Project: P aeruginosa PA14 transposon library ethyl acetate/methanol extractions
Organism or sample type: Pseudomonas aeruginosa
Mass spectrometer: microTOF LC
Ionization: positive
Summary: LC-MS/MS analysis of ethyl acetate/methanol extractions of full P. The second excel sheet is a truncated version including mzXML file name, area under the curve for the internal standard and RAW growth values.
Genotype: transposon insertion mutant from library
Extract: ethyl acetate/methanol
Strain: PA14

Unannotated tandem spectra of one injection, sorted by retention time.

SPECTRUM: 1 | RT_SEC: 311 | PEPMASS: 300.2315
300.2325 -> 999; 298.2173 -> 517; 159.0682 -> 276
184.0759 -> 246; 172.0745 -> 206; 185.0816 -> 157
186.0899 -> 55; 198.0910 -> 38; 173.0826 -> 37
160.0704 -> 35; 168.0818 -> 21; 199.0943 -> 16
158.0583 -> 12

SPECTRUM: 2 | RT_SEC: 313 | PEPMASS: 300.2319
300.2326 -> 999; 298.2168 -> 285; 159.0684 -> 256
172.0756 -> 163; 184.0762 -> 112; 185.0823 -> 72
173.0811 -> 36; 160.0701 -> 34; 186.0905 -> 32
198.0926 -> 23; 168.0822 -> 18; 174.0884 -> 7
146.0579 -> 7; 214.1217 -> 7; 187.0939 -> 6

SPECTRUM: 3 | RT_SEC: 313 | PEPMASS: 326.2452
326.2445 -> 999; 324.2331 -> 420; 172.0754 -> 331
184.0748 -> 219; 198.0924 -> 197; 159.0683 -> 179
173.0793 -> 140; 185.0800 -> 64; 199.0944 -> 63
160.0731 -> 56; 186.0887 -> 46; 158.0621 -> 39
188.0755 -> 37; 190.0310 -> 34; 200.1043 -> 34
210.0926 -> 32; 146.0283 -> 31; 224.1102 -> 27
197.0810 -> 25; 202.0841 -> 22; 174.0536 -> 21
168.0836 -> 20; 183.0674 -> 20; 123.1177 -> 17
214.1225 -> 16; 196.0855 -> 15; 213.1035 -> 15
223.0618 -> 15; 114.0407 -> 14; 176.0715 -> 14
95.0747 -> 14; 167.0605 -> 14; 211.0947 -> 14
254.1456 -> 14; 226.1279 -> 13; 154.0596 -> 13

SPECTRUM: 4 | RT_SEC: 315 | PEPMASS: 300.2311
300.2320 -> 999; 159.0680 -> 212; 172.0749 -> 138
298.2182 -> 113; 184.0754 -> 96; 185.0830 -> 31
173.0802 -> 30; 186.0839 -> 23; 160.0740 -> 22
198.0899 -> 21; 146.0518 -> 20; 188.0647 -> 18
189.0801 -> 10; 132.0440 -> 10; 189.8609 -> 10
175.0605 -> 9; 144.0460 -> 8; 158.0621 -> 7
187.0931 -> 7; 207.8789 -> 7; 214.1223 -> 7
244.1090 -> 7; 131.0643 -> 7; 212.1093 -> 6
252.1107 -> 6; 170.0564 -> 6; 161.0764 -> 6
117.0653 -> 6; 199.1004 -> 5

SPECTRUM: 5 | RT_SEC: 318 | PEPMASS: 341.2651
159.0670 -> 999; 172.0741 -> 569; 184.0796 -> 533
183.0623 -> 484; 324.2347 -> 484; 186.0562 -> 381
197.0867 -> 363; 200.1048 -> 297; 212.1003 -> 297
188.0649 -> 291; 198.0936 -> 285; 158.0592 -> 272
244.1453 -> 272; 173.0824 -> 260; 162.0569 -> 248
176.0823 -> 236; 322.2157 -> 218; 282.1979 -> 212
132.0514 -> 206; 174.9877 -> 206; 325.2271 -> 200
107.0785 -> 194; 153.1279 -> 194; 160.0695 -> 194
199.0931 -> 194; 144.0538 -> 188; 252.1397 -> 188
258.1484 -> 182; 228.1309 -> 176; 268.1989 -> 176
154.0600 -> 170; 214.1219 -> 164; 242.1414 -> 164
163.0565 -> 157; 175.0662 -> 157; 224.1012 -> 157

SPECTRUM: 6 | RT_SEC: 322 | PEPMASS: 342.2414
342.2437 -> 999; 159.0665 -> 352; 340.2257 -> 214
172.0755 -> 166; 184.0763 -> 128; 188.0671 -> 122
160.0714 -> 120; 324.2304 -> 118; 162.0562 -> 106
198.0885 -> 94; 173.0852 -> 90; 175.0626 -> 84
186.0677 -> 79; 200.1096 -> 72; 244.1290 -> 70
254.1569 -> 56; 158.0562 -> 54; 174.0537 -> 52
183.0661 -> 47; 322.2142 -> 47; 230.1312 -> 44
238.1233 -> 41; 187.1021 -> 39; 212.1121 -> 36
196.0812 -> 35; 156.0441 -> 34; 185.0877 -> 32
146.0573 -> 31; 203.8914 -> 31; 218.1111 -> 30
180.0832 -> 29; 225.1137 -> 29; 235.1306 -> 28
252.1279 -> 28; 176.0685 -> 27; 189.0801 -> 27

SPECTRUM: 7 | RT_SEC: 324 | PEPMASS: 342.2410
342.2405 -> 999; 159.0647 -> 369; 340.2226 -> 221
198.0903 -> 194; 186.0891 -> 124; 172.0748 -> 123
184.0707 -> 117; 200.1063 -> 110; 238.1207 -> 101
325.2378 -> 97; 162.0545 -> 91; 160.0700 -> 87
324.2402 -> 77; 202.0838 -> 69; 173.0786 -> 65
254.1488 -> 65; 252.1408 -> 61; 176.0729 -> 54
322.2101 -> 54; 212.1090 -> 50; 214.1198 -> 50
199.0994 -> 47; 257.1349 -> 45; 114.1224 -> 44
231.9061 -> 41; 158.0610 -> 39; 188.0872 -> 38
185.0743 -> 37; 283.1832 -> 37; 230.1235 -> 36
236.1184 -> 36; 228.1359 -> 34; 282.2186 -> 34
288.1929 -> 33; 147.0602 -> 32; 210.0901 -> 32

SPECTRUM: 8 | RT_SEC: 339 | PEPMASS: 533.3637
181.1563 -> 999; 153.1267 -> 924; 135.1172 -> 609
171.1395 -> 480; 163.1449 -> 394; 199.1707 -> 344
97.0668 -> 140; 182.1644 -> 134; 179.1399 -> 131
154.1229 -> 129; 107.0847 -> 111; 183.1666 -> 111
531.3821 -> 97; 431.4905 -> 95; 113.0965 -> 88
95.0835 -> 82; 85.0260 -> 77; 138.1330 -> 77
156.1393 -> 77; 69.0690 -> 75; 260.1638 -> 75
463.0022 -> 75; 164.1491 -> 72; 79.0461 -> 70
81.0649 -> 68; 172.1424 -> 68; 125.0988 -> 66
161.1302 -> 66; 197.1487 -> 66; 119.0776 -> 63
139.1161 -> 63; 151.1541 -> 61; 111.1191 -> 59
136.1177 -> 59; 180.1427 -> 57; 217.1327 -> 54

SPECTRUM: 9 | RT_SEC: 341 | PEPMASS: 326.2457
326.2450 -> 999; 184.0718 -> 309; 185.0837 -> 124
190.0255 -> 99; 159.0644 -> 94; 168.0750 -> 80
172.0718 -> 80; 173.0742 -> 64; 317.7853 -> 63
186.0970 -> 60; 142.9993 -> 50; 273.1473 -> 47
213.1123 -> 44; 236.0946 -> 42; 226.1277 -> 41
205.8521 -> 39; 170.0641 -> 36; 189.0180 -> 36
222.0059 -> 34; 146.0644 -> 33; 198.0939 -> 33
222.1198 -> 33; 219.0620 -> 30

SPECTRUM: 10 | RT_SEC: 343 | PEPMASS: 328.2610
328.2624 -> 999; 326.2504 -> 472; 159.0664 -> 234
172.0712 -> 158; 185.0789 -> 152; 314.0691 -> 73
175.0627 -> 58; 184.0743 -> 53; 160.0780 -> 41
173.0834 -> 38; 215.1362 -> 38; 232.0899 -> 38
186.0657 -> 36; 228.0968 -> 36; 237.1277 -> 32
242.1004 -> 30; 263.1276 -> 30; 146.0259 -> 29
158.9954 -> 29; 264.1212 -> 29

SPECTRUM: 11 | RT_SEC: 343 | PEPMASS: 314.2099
314.2068 -> 999; 175.0615 -> 233; 188.0706 -> 163
146.0557 -> 126; 186.0577 -> 107; 147.0631 -> 87
185.0864 -> 66; 162.0561 -> 64; 174.0437 -> 64
203.0954 -> 64; 159.0597 -> 62; 184.0818 -> 62
176.0677 -> 60; 132.0800 -> 58; 177.0587 -> 54
312.2314 -> 54; 158.0564 -> 52; 86.0929 -> 50
296.2113 -> 50; 216.1003 -> 43; 119.0913 -> 41
200.0794 -> 41; 201.0787 -> 41; 242.1203 -> 41
190.0446 -> 39

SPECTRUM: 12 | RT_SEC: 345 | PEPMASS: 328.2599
328.2633 -> 999; 326.2447 -> 914; 172.0695 -> 305
159.0641 -> 278; 185.0867 -> 177; 180.0400 -> 160
184.0695 -> 119; 186.0974 -> 111; 215.1035 -> 111
175.0638 -> 102; 255.1114 -> 97; 169.0932 -> 94
228.1165 -> 92; 201.0069 -> 80; 190.0275 -> 77
202.0837 -> 73; 235.0421 -> 63; 167.0686 -> 60
177.0166 -> 60; 212.1089 -> 60; 272.2005 -> 60
221.1049 -> 58; 168.0835 -> 56; 191.0217 -> 56
211.1909 -> 56; 240.2696 -> 53; 176.0596 -> 51
214.1281 -> 51; 256.1340 -> 46; 326.0566 -> 34

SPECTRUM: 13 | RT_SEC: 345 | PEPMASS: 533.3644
153.1256 -> 999; 181.1579 -> 918; 163.1469 -> 527
171.1388 -> 331; 135.1150 -> 268; 199.1635 -> 237
164.1525 -> 139; 97.0675 -> 130; 109.1040 -> 118
121.1011 -> 112; 111.0830 -> 101; 200.1763 -> 87
139.1086 -> 85; 172.1404 -> 80; 95.0746 -> 72
101.0769 -> 67; 136.1222 -> 67; 188.1168 -> 67
107.0877 -> 63; 182.1656 -> 62; 83.0453 -> 60
147.0601 -> 60; 157.1266 -> 60; 73.0663 -> 58
125.0952 -> 56; 123.1177 -> 52; 83.0828 -> 51
140.1178 -> 51; 348.1467 -> 49; 130.0881 -> 45
327.1140 -> 45; 81.0707 -> 43; 208.1359 -> 43
260.1691 -> 43; 276.1478 -> 38; 115.1050 -> 36

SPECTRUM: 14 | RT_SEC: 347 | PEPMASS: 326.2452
326.2486 -> 999; 184.0755 -> 385; 172.0745 -> 332
159.0692 -> 252; 185.0767 -> 178; 180.0404 -> 104
168.0756 -> 90; 188.0735 -> 69; 120.0466 -> 67
206.0267 -> 65; 273.1433 -> 64; 173.0749 -> 62
125.0990 -> 58; 221.0295 -> 53; 144.0460 -> 51
190.0314 -> 49; 255.1202 -> 44; 146.0396 -> 42
167.0690 -> 42; 225.0754 -> 42; 228.1362 -> 41
324.2185 -> 41; 198.0900 -> 37; 186.0903 -> 35

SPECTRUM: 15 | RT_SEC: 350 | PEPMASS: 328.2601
328.2628 -> 999; 326.2467 -> 527; 159.0648 -> 177
184.0765 -> 160; 168.0839 -> 83; 185.0894 -> 57
242.1521 -> 57; 172.0755 -> 56; 255.1257 -> 55
160.0719 -> 53; 173.0841 -> 51; 186.0868 -> 50
108.0501 -> 43; 214.1286 -> 38; 249.1340 -> 37
231.1209 -> 34; 95.0686 -> 33; 198.0857 -> 31
180.0746 -> 30; 222.0637 -> 30; 263.1184 -> 29
245.1159 -> 25

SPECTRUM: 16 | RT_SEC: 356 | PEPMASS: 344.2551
344.2569 -> 999; 159.0674 -> 462; 342.2419 -> 323
187.0950 -> 114; 172.0688 -> 96; 155.0736 -> 81
162.0477 -> 81; 200.0677 -> 76; 184.0991 -> 73
183.0714 -> 71; 189.0881 -> 68; 173.0864 -> 53
340.3290 -> 53; 175.0627 -> 50; 296.3320 -> 50
228.1353 -> 48

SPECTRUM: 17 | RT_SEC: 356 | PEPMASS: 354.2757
354.2762 -> 999; 172.0747 -> 224; 352.2607 -> 196
201.1120 -> 121; 198.0832 -> 81; 159.0564 -> 71
185.0666 -> 69; 200.1038 -> 69; 199.0952 -> 67
199.2031 -> 67; 184.0732 -> 61; 219.1846 -> 52
228.1738 -> 46; 214.1184 -> 44; 244.1279 -> 44
340.9172 -> 42; 186.0937 -> 40

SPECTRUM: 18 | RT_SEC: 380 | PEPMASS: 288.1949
175.0612 -> 999; 286.1792 -> 793; 186.0540 -> 697
188.0712 -> 432; 159.0596 -> 219; 146.0554 -> 204
202.0879 -> 154; 189.0741 -> 148; 187.0563 -> 144
176.0575 -> 123; 198.0893 -> 108; 214.1185 -> 100
272.2002 -> 98; 158.0565 -> 85; 150.0431 -> 73
130.0588 -> 71; 129.0432 -> 69; 133.0415 -> 69
200.0697 -> 63; 149.0688 -> 61; 147.0708 -> 60
239.0457 -> 58; 174.0542 -> 56; 80.0523 -> 54
192.0712 -> 54; 201.0784 -> 54; 160.0779 -> 52
184.0820 -> 52; 132.0435 -> 46; 172.0799 -> 46
179.0661 -> 46; 216.2317 -> 42; 254.0975 -> 42
162.0481 -> 36; 240.1409 -> 36

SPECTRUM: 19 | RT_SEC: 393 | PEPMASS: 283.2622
186.0550 -> 999; 175.0607 -> 559; 188.0788 -> 559
198.0874 -> 527; 201.0753 -> 480; 184.0757 -> 352
125.0958 -> 288; 187.0517 -> 288; 97.0612 -> 272
200.0681 -> 272; 81.0706 -> 264; 133.0858 -> 264
159.0519 -> 264; 202.0807 -> 240; 177.1608 -> 200
254.0977 -> 184; 107.0847 -> 176; 74.0612 -> 168
146.0647 -> 160; 244.1682 -> 152; 252.1203 -> 152

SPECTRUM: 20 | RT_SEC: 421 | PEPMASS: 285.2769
186.0551 -> 999; 175.0643 -> 352; 146.0564 -> 203
174.0564 -> 154; 176.0656 -> 153; 200.0692 -> 149
201.0775 -> 137; 202.0890 -> 136; 188.0717 -> 101
159.0654 -> 97; 185.0827 -> 81; 187.0547 -> 72
198.0926 -> 64; 214.0821 -> 58; 240.1813 -> 56
132.0400 -> 51; 130.0628 -> 50; 87.0481 -> 46
147.0728 -> 43; 170.0565 -> 39; 230.2013 -> 39
184.0777 -> 38; 158.0571 -> 36; 280.0283 -> 36
230.1195 -> 35; 255.1563 -> 34; 229.1098 -> 32
268.1675 -> 31; 162.0611 -> 30; 199.0533 -> 28
228.0979 -> 28; 104.0529 -> 27; 172.0740 -> 27
183.0636 -> 27; 211.0988 -> 26

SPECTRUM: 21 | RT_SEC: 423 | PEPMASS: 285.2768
186.0553 -> 999; 175.0602 -> 521; 188.0718 -> 161
200.0728 -> 155; 146.0657 -> 150; 172.0731 -> 114
187.0681 -> 83; 189.0767 -> 67; 174.0532 -> 54
147.0685 -> 48; 202.0954 -> 47; 119.1060 -> 39
162.0490 -> 39; 198.0881 -> 37; 160.0671 -> 36
212.1044 -> 35; 46.0357 -> 34; 185.0913 -> 34
254.1701 -> 33; 159.0675 -> 31; 184.0715 -> 29
192.0663 -> 27; 258.1794 -> 27; 132.0457 -> 24
240.1422 -> 24; 183.0639 -> 23; 206.0912 -> 23

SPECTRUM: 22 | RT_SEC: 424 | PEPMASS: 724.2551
683.2339 -> 999; 685.2322 -> 466; 684.2366 -> 427
667.1991 -> 140; 686.2348 -> 121; 359.0450 -> 48
549.2127 -> 45; 415.1039 -> 43; 399.0832 -> 40
401.0715 -> 40; 433.1219 -> 38; 417.1046 -> 37
333.0316 -> 37; 669.1874 -> 32; 381.0754 -> 31
687.2310 -> 30; 628.1760 -> 26; 627.1766 -> 24
241.1983 -> 23; 331.0540 -> 22; 668.1968 -> 22
670.2105 -> 22; 286.1798 -> 21; 615.7761 -> 21
577.5109 -> 20; 611.1376 -> 20

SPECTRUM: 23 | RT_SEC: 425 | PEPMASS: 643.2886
643.2907 -> 999; 260.1624 -> 326; 258.1378 -> 108
639.5209 -> 70; 187.1480 -> 66; 198.0899 -> 66
230.1141 -> 63; 274.1816 -> 59; 286.1733 -> 59
199.0600 -> 55; 276.1589 -> 55; 484.2676 -> 53
251.1299 -> 47; 283.2586 -> 47; 455.0005 -> 44
623.3281 -> 44; 83.0861 -> 42; 347.1965 -> 40

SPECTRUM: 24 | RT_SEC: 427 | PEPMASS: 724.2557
683.2339 -> 999; 685.2308 -> 315; 684.2407 -> 214
667.2048 -> 131; 686.2417 -> 100; 333.0302 -> 54
359.0525 -> 50; 627.1669 -> 46; 415.1079 -> 37
417.1065 -> 36; 668.2147 -> 35; 241.1909 -> 33
669.2021 -> 33; 223.0527 -> 27; 335.0285 -> 26
361.0460 -> 25; 493.1618 -> 22; 571.0958 -> 21
279.1203 -> 21; 336.0582 -> 20; 349.0707 -> 20

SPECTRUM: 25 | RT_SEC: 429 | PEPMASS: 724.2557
683.2347 -> 999; 685.2327 -> 516; 684.2408 -> 373
686.2283 -> 129; 241.2000 -> 122; 288.1926 -> 99
400.0699 -> 99; 667.2117 -> 97; 413.2682 -> 60
687.2512 -> 60; 261.1681 -> 57; 303.0202 -> 57
356.0897 -> 57; 359.0559 -> 54; 403.1228 -> 52
668.2043 -> 52; 693.3347 -> 52; 314.2175 -> 50
330.2003 -> 50; 415.1147 -> 50; 629.1768 -> 50
384.0545 -> 49; 388.2632 -> 49; 196.9613 -> 47
300.1532 -> 45; 417.1151 -> 45; 419.1093 -> 45
281.1047 -> 44; 184.1173 -> 42; 285.2255 -> 42
292.9962 -> 42; 383.0668 -> 42; 384.2044 -> 42
416.1263 -> 42; 494.1510 -> 42; 161.0927 -> 40

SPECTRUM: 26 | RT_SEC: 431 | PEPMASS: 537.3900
537.3973 -> 999; 286.1798 -> 200; 260.1561 -> 122
534.3853 -> 122; 276.1696 -> 78; 495.3464 -> 67
272.1590 -> 59; 427.3175 -> 57; 304.2195 -> 53
365.0946 -> 53; 369.2106 -> 50; 202.0932 -> 46
246.0648 -> 44; 129.9866 -> 42; 208.0628 -> 42
261.1678 -> 42; 504.3887 -> 42

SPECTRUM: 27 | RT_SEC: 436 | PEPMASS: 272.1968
272.1989 -> 999; 184.0775 -> 247; 270.1877 -> 212
159.0661 -> 195; 185.0812 -> 175; 186.0865 -> 155
174.0520 -> 143; 168.0748 -> 118; 175.0603 -> 104
188.0697 -> 104; 172.0769 -> 86; 189.0792 -> 64
198.0801 -> 62; 203.0902 -> 62; 257.1238 -> 62
270.3311 -> 62; 143.0754 -> 57; 202.0741 -> 57
187.0862 -> 54; 200.0676 -> 49

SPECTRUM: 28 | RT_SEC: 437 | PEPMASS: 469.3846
469.3840 -> 999; 368.3470 -> 151; 328.3172 -> 92
311.2966 -> 89; 369.3537 -> 83; 452.8954 -> 46
394.4033 -> 43; 163.2109 -> 34; 370.2766 -> 31
467.2981 -> 28

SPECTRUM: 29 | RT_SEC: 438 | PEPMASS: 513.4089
513.4076 -> 999; 143.0190 -> 104; 133.0492 -> 69
84.0766 -> 61; 256.1694 -> 59; 306.1233 -> 59
149.1236 -> 57; 505.6510 -> 57; 465.1724 -> 55
213.0664 -> 53; 250.0703 -> 53; 184.1776 -> 49
469.3334 -> 47; 198.0988 -> 45; 258.1479 -> 43
328.3145 -> 43; 510.3345 -> 41; 260.1900 -> 39
408.2705 -> 39; 511.3573 -> 39; 475.2708 -> 28

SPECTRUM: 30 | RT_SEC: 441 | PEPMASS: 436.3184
436.3157 -> 999; 380.2558 -> 105; 365.2142 -> 55
305.1745 -> 47; 420.2817 -> 45; 337.2076 -> 37
381.2556 -> 31; 383.2529 -> 31

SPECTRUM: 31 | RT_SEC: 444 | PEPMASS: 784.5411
122.0960 -> 999; 123.0956 -> 170; 495.2597 -> 119
439.1959 -> 71; 496.2639 -> 57; 130.0011 -> 52
118.0853 -> 48; 552.3181 -> 43; 124.0913 -> 40
288.1932 -> 40; 383.1302 -> 40; 607.3722 -> 35
577.5722 -> 30; 551.3166 -> 29; 663.4741 -> 22

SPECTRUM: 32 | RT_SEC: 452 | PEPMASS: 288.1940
288.1906 -> 999; 175.0600 -> 559; 286.1761 -> 520
186.0543 -> 293; 146.0552 -> 170; 188.0692 -> 110
147.0643 -> 108; 202.0805 -> 89; 176.0648 -> 84
201.0707 -> 68; 189.0767 -> 66; 159.0671 -> 54
187.0524 -> 53; 200.0706 -> 47; 174.0549 -> 39
160.0716 -> 32; 198.0896 -> 31; 184.0750 -> 20
190.0695 -> 20; 129.0565 -> 19; 185.0801 -> 17
199.0863 -> 17; 157.0870 -> 16; 203.0887 -> 16
148.0691 -> 16; 154.0580 -> 16; 162.0710 -> 16
244.1359 -> 16; 130.0634 -> 15; 158.0551 -> 15
177.0742 -> 15; 216.0985 -> 14; 229.0875 -> 14
92.0589 -> 13; 131.0700 -> 13; 255.1632 -> 13

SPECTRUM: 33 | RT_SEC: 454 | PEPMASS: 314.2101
314.2068 -> 999; 175.0578 -> 387; 188.0661 -> 261
174.0504 -> 240; 146.0560 -> 183; 176.0649 -> 165
159.0657 -> 158; 186.0647 -> 154; 312.3568 -> 147
192.0701 -> 115; 90.9738 -> 107; 170.0965 -> 107
184.0723 -> 97; 177.0324 -> 93; 212.0982 -> 90
187.0632 -> 79; 223.0982 -> 79; 189.0784 -> 75
161.9904 -> 68; 196.0748 -> 68; 172.0728 -> 61

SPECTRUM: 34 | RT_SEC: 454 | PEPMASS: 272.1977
272.1976 -> 999; 172.0729 -> 489; 159.0682 -> 256
184.0712 -> 225; 270.1744 -> 164; 185.0829 -> 161
175.0598 -> 133; 213.1112 -> 95; 174.0543 -> 92
201.0688 -> 92; 144.0447 -> 79; 173.0809 -> 72
188.0631 -> 72; 214.1267 -> 69; 229.0883 -> 69
169.0924 -> 67; 186.0574 -> 64; 187.0941 -> 59
198.1061 -> 54; 168.0824 -> 51; 256.1629 -> 49

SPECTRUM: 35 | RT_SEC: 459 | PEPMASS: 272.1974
272.1999 -> 999; 270.1890 -> 419; 175.0639 -> 212
172.0757 -> 190; 159.0661 -> 170; 184.0789 -> 139
158.0656 -> 116; 185.0848 -> 115; 186.0801 -> 90
145.0503 -> 89; 200.1003 -> 72; 174.0748 -> 66
131.0720 -> 63; 202.0847 -> 61; 228.1177 -> 61
118.0649 -> 59; 203.0918 -> 52; 237.1097 -> 50
188.0694 -> 44; 189.1157 -> 44; 173.0789 -> 42
161.0769 -> 41; 168.0844 -> 41; 214.1012 -> 37
116.0512 -> 35; 147.0727 -> 35; 187.0669 -> 35
201.0802 -> 35

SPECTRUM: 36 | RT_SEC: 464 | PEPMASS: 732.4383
526.2766 -> 999; 527.2798 -> 222; 676.3810 -> 191
258.1513 -> 187; 470.2086 -> 154; 426.1884 -> 128
508.2595 -> 112; 159.0684 -> 93; 677.3795 -> 90
240.1394 -> 74; 338.1203 -> 70; 191.1440 -> 67
184.0782 -> 61; 403.2041 -> 58; 174.0567 -> 52
528.2863 -> 50; 459.2634 -> 48; 172.0757 -> 46
510.2743 -> 42; 620.3175 -> 42; 440.1987 -> 42
320.1028 -> 39; 452.1928 -> 36; 307.1175 -> 34
370.1182 -> 34; 471.2195 -> 34; 602.3060 -> 31
714.4411 -> 30; 241.1469 -> 30; 659.3716 -> 28
574.2604 -> 28; 146.0645 -> 27; 216.1347 -> 27
453.1938 -> 27; 621.3204 -> 27; 715.4517 -> 26

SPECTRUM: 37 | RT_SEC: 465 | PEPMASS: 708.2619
667.2465 -> 999; 669.2413 -> 429; 668.2529 -> 285
670.2426 -> 138; 651.2105 -> 96; 652.2132 -> 91
383.0807 -> 85; 317.0390 -> 83; 299.0275 -> 70
685.2475 -> 65; 433.1201 -> 63; 653.2141 -> 57
333.0671 -> 50; 417.1131 -> 46; 434.1239 -> 45
385.0811 -> 36; 319.0295 -> 32; 399.0923 -> 32
668.7456 -> 31; 477.1589 -> 31; 595.1380 -> 31
671.2339 -> 30; 315.0602 -> 30; 654.2163 -> 29
461.0686 -> 28; 335.0650 -> 26; 435.1239 -> 26
401.1169 -> 26; 479.0782 -> 26; 301.0329 -> 25
613.1788 -> 25; 336.0637 -> 22; 687.2497 -> 22
635.1840 -> 21; 384.0831 -> 20; 445.0431 -> 20

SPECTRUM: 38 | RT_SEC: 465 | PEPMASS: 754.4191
754.4297 -> 999; 448.1681 -> 386; 596.2569 -> 327
385.1995 -> 282; 638.2975 -> 230; 406.1196 -> 103
449.1721 -> 101; 497.2876 -> 101; 196.0375 -> 90
597.2644 -> 90; 407.1295 -> 84; 671.2478 -> 82
708.3764 -> 78; 226.9463 -> 70; 392.1100 -> 70
639.3063 -> 70; 666.3555 -> 68; 707.2911 -> 66
454.2307 -> 64; 466.0440 -> 64; 234.8495 -> 60
260.0096 -> 60; 260.1658 -> 60; 261.1705 -> 60
399.2199 -> 60; 669.2532 -> 60; 286.0361 -> 58
329.1535 -> 58; 204.1119 -> 55; 598.1933 -> 55
710.2607 -> 55; 672.2556 -> 53; 598.2562 -> 51
270.1884 -> 49; 367.3672 -> 49; 393.0922 -> 49

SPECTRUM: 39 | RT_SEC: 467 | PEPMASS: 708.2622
667.2441 -> 999; 669.2381 -> 941; 668.2490 -> 400
653.2290 -> 213; 651.2101 -> 195; 479.0821 -> 133
258.1402 -> 130; 260.1720 -> 126; 261.1599 -> 123
269.1309 -> 123; 679.0312 -> 123; 383.0909 -> 115
259.1551 -> 112; 191.0590 -> 108; 246.1871 -> 108
415.0382 -> 108; 433.1071 -> 108; 660.4409 -> 101
296.2920 -> 97; 277.0202 -> 90; 401.0938 -> 90
495.2892 -> 90; 273.0876 -> 87; 417.0876 -> 87
579.1105 -> 87; 611.1719 -> 87; 670.2717 -> 87
407.0261 -> 83; 597.1653 -> 83; 705.5571 -> 83
216.9191 -> 79; 334.0481 -> 79; 663.4913 -> 79
686.2757 -> 79; 223.0696 -> 76; 319.0405 -> 76

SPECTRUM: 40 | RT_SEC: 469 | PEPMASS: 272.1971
270.1829 -> 999; 159.0676 -> 832; 184.0752 -> 652
188.0740 -> 473; 172.0800 -> 394; 185.0830 -> 350
175.0591 -> 337; 147.0649 -> 166; 130.0668 -> 153
168.0843 -> 127; 176.0689 -> 123; 167.0776 -> 118
173.0875 -> 118; 200.1051 -> 101; 154.0603 -> 96
186.0949 -> 96; 229.1102 -> 96
